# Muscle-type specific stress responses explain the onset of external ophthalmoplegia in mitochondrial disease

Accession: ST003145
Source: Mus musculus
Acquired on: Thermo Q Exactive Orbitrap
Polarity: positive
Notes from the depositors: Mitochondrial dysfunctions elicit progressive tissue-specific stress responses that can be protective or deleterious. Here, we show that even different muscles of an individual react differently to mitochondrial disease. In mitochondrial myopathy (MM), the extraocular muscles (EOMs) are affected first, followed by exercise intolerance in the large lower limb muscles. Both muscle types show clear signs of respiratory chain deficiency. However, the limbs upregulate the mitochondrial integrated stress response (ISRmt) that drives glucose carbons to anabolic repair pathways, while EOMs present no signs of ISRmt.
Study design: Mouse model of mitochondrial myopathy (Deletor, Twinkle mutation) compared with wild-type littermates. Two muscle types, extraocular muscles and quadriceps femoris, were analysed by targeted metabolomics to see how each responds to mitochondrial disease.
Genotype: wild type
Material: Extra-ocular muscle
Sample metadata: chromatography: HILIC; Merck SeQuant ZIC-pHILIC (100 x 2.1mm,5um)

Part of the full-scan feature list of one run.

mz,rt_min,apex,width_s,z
284.053,12.70,1.0e5,12,-
279.074,12.72,1.5e6,11,1
287.087,12.72,5.9e5,11,1
303.074,12.72,4.4e5,9,-
343.054,12.72,3.7e5,12,1
566.138,12.72,2.4e5,8,1
199.015,12.72,2.4e5,11,-
522.077,12.72,2.3e5,8,-
240.042,12.72,1.8e5,9,-
322.124,12.72,1.5e5,11,-
88.039,12.72,1.4e5,8,-
523.087,12.72,9.7e4,6,-
261.037,12.74,2.0e6,12,1
243.026,12.74,1.1e6,12,1
284.029,12.74,1.0e6,12,1
225.016,12.74,9.6e5,11,1
263.087,12.74,5.6e5,9,-
127.039,12.74,4.7e5,11,-
207.005,12.74,2.7e5,11,-
269.077,12.74,2.1e5,9,-
245.077,12.74,1.6e5,8,-
158.045,12.74,1.6e5,11,-
587.109,12.74,1.2e5,6,-
521.066,12.74,1.1e5,7,-
565.127,12.74,9.6e4,7,-
283.019,12.76,1.4e6,13,1
631.170,12.76,9.9e5,8,1
408.161,12.76,5.8e5,11,1
684.255,12.76,5.1e5,17,1
241.082,12.76,1.5e5,9,-
61.040,12.78,5.6e5,46,-
305.001,12.78,1.3e5,18,-
424.100,12.80,2.7e5,12,-
58.065,12.80,2.3e5,17,-
538.167,12.80,1.1e5,12,-
142.086,12.80,1.0e5,21,-
307.083,12.82,1.4e6,12,-
205.118,12.82,1.0e6,11,1
667.082,12.82,2.1e5,12,1
227.100,12.82,1.0e5,11,-
68.128,12.85,1.9e5,12,-
657.148,12.85,1.3e5,9,1
295.150,12.87,4.8e5,19,1
635.141,12.87,4.7e5,11,1
307.585,12.87,3.2e5,11,-
340.081,12.87,1.3e5,12,-
62.982,12.89,4.7e5,7,-
388.109,12.89,4.5e5,12,2
110.071,12.89,4.1e5,26,-
318.130,12.89,3.2e5,26,-
130.159,12.89,2.6e5,199,-
775.211,12.89,2.1e5,13,1
156.070,12.89,1.0e5,20,-
308.082,12.89,1.0e5,12,-
61.040,12.91,5.1e5,13,-
309.165,12.91,5.0e5,21,1
132.077,12.93,1.4e6,7,-
240.925,12.93,2.2e5,27,-
343.192,12.93,1.3e5,12,-
319.161,12.93,9.8e4,17,-
242.642,12.95,1.8e6,7,2
234.077,12.95,7.1e5,37,-
262.139,12.97,1.8e5,12,-
157.074,12.97,1.5e5,32,-
355.019,12.97,1.3e5,12,-
363.120,12.97,9.7e4,25,-
128.953,12.99,8.5e5,7,-
399.144,12.99,1.9e5,13,1
262.907,13.05,3.8e5,31,-
382.865,13.05,2.0e5,26,-
142.948,13.07,1.4e6,36,-
176.165,13.07,3.7e5,20,-
178.059,13.07,2.9e5,29,-
304.161,13.09,1.7e5,12,-
61.040,13.13,4.7e5,12,-
248.076,13.13,1.2e5,11,-
284.889,13.15,2.8e5,25,-
118.082,13.15,1.2e5,29,-
404.847,13.15,1.0e5,21,-
164.930,13.17,1.4e6,27,-
104.071,13.17,1.2e6,6,-
105.042,13.19,2.5e5,25,-
183.975,13.19,1.9e5,33,-
306.871,13.21,2.0e5,24,-
204.923,13.23,4.4e5,23,-
266.897,13.23,1.8e5,20,-
128.953,13.25,2.2e6,25,-
186.912,13.25,4.7e5,25,-
168.946,13.25,4.3e5,21,-
338.030,13.25,4.0e5,12,1
226.904,13.25,3.4e5,21,-
234.918,13.25,2.2e5,19,-
274.910,13.25,1.5e5,18,-
203.223,13.25,1.5e5,26,-
161.128,13.25,1.2e5,20,-
118.082,13.25,1.2e5,29,-
360.012,13.25,1.1e5,12,-
83.060,13.27,1.8e6,45,-
62.982,13.27,1.3e6,32,-
105.042,13.27,3.0e5,26,-
